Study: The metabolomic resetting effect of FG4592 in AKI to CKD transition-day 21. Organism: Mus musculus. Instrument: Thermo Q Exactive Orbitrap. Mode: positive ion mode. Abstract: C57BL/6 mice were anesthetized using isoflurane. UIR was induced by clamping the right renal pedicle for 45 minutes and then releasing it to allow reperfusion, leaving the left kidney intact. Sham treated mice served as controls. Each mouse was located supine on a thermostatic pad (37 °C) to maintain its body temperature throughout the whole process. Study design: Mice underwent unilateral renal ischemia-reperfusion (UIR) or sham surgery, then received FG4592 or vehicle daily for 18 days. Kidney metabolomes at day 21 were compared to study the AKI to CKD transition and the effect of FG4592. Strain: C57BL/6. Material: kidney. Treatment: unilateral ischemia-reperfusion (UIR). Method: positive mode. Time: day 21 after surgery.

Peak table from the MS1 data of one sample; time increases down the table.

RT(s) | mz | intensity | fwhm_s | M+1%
678 | 132.1 | 3.1e6 | 15 | -
678 | 102.1 | 2.3e6 | 4 | -
678 | 200.0 | 9.5e5 | 12 | -
678 | 144.1 | 9.1e5 | 17 | -
678 | 130.1 | 5.4e5 | 6 | -
678 | 167.0 | 5.2e5 | 6 | -
678 | 159.1 | 4.9e5 | 7 | -
678 | 169.1 | 2.3e5 | 26 | -
680 | 312.2 | 2.2e6 | 6 | 19
680 | 137.0 | 1.9e6 | 6 | -
680 | 144.1 | 1.2e6 | 9 | -
680 | 101.1 | 9.7e5 | 18 | -
680 | 136.0 | 6.9e5 | 402 | -
680 | 144.1 | 5.4e5 | 9 | -
680 | 151.1 | 5.2e5 | 6 | -
680 | 141.1 | 3.8e5 | 7 | -
680 | 169.1 | 3.7e5 | 7 | -
680 | 237.2 | 3.4e5 | 36 | -
680 | 228.2 | 3.3e5 | 9 | -
680 | 191.1 | 3.0e5 | 12 | -
680 | 334.3 | 2.9e5 | 7 | -
681 | 155.0 | 3.1e6 | 9 | -
681 | 112.0 | 9.9e5 | 6 | -
681 | 416.2 | 9.0e5 | 6 | -
681 | 169.1 | 5.1e5 | 6 | -
681 | 114.1 | 4.5e5 | 30 | -
681 | 193.1 | 3.3e5 | 9 | -
681 | 139.0 | 2.6e5 | 88 | -
681 | 185.1 | 2.5e5 | 53 | -
683 | 136.1 | 9.9e5 | 6 | -
683 | 219.2 | 5.5e5 | 6 | -
683 | 121.0 | 4.2e5 | 24 | -
683 | 335.2 | 3.7e5 | 6 | -
683 | 181.1 | 2.3e5 | 24 | -
684 | 220.2 | 2.5e6 | 9 | 7
684 | 113.0 | 1.5e6 | 6 | -
684 | 356.3 | 9.0e5 | 8 | 20
684 | 316.3 | 3.3e5 | 10 | -
684 | 178.1 | 2.7e5 | 7 | -
686 | 286.2 | 1.6e6 | 5 | -
